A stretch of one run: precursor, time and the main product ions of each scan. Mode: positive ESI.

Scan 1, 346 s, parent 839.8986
M/Z:
781.555 184.074 780.554
Int.:
999 118 58

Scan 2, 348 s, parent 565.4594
M/Z:
371.057 489.396 565.458 195.036 329.006 429.367 59.064 268.952
Int.:
999 386 317 266 165 144 123 62

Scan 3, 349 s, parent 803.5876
M/Z:
219.175 220.178 786.528 221.181 744.466 620.472
Int.:
999 753 284 182 73 69

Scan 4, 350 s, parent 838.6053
M/Z:
780.551 838.599 184.074
Int.:
999 181 111

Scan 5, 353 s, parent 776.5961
M/Z:
718.537 184.074
Int.:
999 245

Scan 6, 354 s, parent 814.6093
M/Z:
756.551 814.604 184.074
Int.:
999 149 137

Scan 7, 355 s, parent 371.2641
M/Z:
371.265 362.262 162.947 264.271 195.036 180.957 222.026 240.031 86.098 184.074 239.148 116.966 121.102 67.056 104.107 268.264
Int.:
999 441 275 162 65 53 52 47 40 38 38 26 23 22 21 21

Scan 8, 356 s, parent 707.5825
M/Z:
707.588 184.074 186.078 185.078 703.573 187.084 689.575
Int.:
999 204 124 112 44 29 19

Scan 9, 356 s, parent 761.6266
M/Z:
703.574 184.075 761.624
Int.:
999 311 127

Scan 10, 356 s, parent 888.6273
M/Z:
830.568 888.622 184.074 628.534
Int.:
999 160 101 97

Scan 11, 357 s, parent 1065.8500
M/Z:
703.573 725.556 1065.850 184.074 666.483
Int.:
999 868 222 187 155

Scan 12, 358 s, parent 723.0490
M/Z:
723.048 520.506 693.513 502.500 521.512 503.502 682.450 280.264 463.300 693.021 683.451 264.267 462.799 346.012 714.064 638.423 693.551 281.264 703.590 656.439 162.950
Int.:
999 61 59 55 37 34 26 16 14 12 10 9 9 8 7 6 6 6 5 5 5

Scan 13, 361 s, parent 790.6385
M/Z:
782.569 184.073 783.573 780.553 781.556 607.471 731.459 756.550 605.542 757.556 732.544 649.499 185.077 604.546
Int.:
999 820 587 551 439 396 366 264 235 225 194 146 87 76

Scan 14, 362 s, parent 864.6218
M/Z:
806.567 864.619 184.073
Int.:
999 152 108

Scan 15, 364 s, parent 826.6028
M/Z:
768.549 826.593 184.073
Int.:
999 454 153

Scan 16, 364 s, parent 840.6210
M/Z:
782.566 840.618 184.073
Int.:
999 164 122

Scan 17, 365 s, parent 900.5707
M/Z:
706.537 900.562 184.073
Int.:
999 263 122

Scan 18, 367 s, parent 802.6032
M/Z:
744.552 184.074 743.463 619.468 219.175
Int.:
999 161 70 63 52

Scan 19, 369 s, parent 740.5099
M/Z:
599.499 184.073
Int.:
999 153

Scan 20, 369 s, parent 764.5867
M/Z:
706.538 623.502 184.074
Int.:
999 807 398

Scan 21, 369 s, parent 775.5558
M/Z:
775.552 717.576 184.077 502.332 717.538 522.539 624.522 623.542 550.336 716.469 766.532 500.313 716.540 684.474 185.077
Int.:
999 170 146 92 45 44 36 36 28 26 20 16 13 13 10

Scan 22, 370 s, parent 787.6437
M/Z:
729.590 184.073 727.565
Int.:
999 305 58

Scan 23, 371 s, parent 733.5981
M/Z:
184.074 185.077 731.201
Int.:
999 263 53

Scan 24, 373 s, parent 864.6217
M/Z:
806.566 864.620 184.075
Int.:
999 116 107

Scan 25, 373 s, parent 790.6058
M/Z:
732.551 184.074
Int.:
999 173

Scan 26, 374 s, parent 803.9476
M/Z:
783.566 782.567 184.073 745.556 784.577 185.076
Int.:
999 930 671 209 176 63

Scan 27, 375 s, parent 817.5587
M/Z:
759.571 806.567 184.074 808.574 809.583 807.570 645.484 769.476 758.564 810.587
Int.:
999 419 267 116 94 76 73 67 56 53

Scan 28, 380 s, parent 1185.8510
M/Z:
782.580 806.576 780.545 783.585 804.547 782.555 783.550 759.579 758.572 808.585 781.559 184.072 830.566 820.590 807.572 758.596 854.565 809.599 805.538 806.548 830.539 647.497
Int.:
999 574 556 543 527 497 484 476 476 454 415 268 240 229 209 180 162 148 139 130 122 116

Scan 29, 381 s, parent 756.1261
M/Z:
184.073 185.079
Int.:
999 54

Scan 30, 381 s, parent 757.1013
M/Z:
184.073 185.075 502.325 124.999
Int.:
999 121 47 42

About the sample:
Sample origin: Homo sapiens
Method: positive mode QTOF
Material: fasted plasma
Clinical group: bipolar disorder (type I)
Title: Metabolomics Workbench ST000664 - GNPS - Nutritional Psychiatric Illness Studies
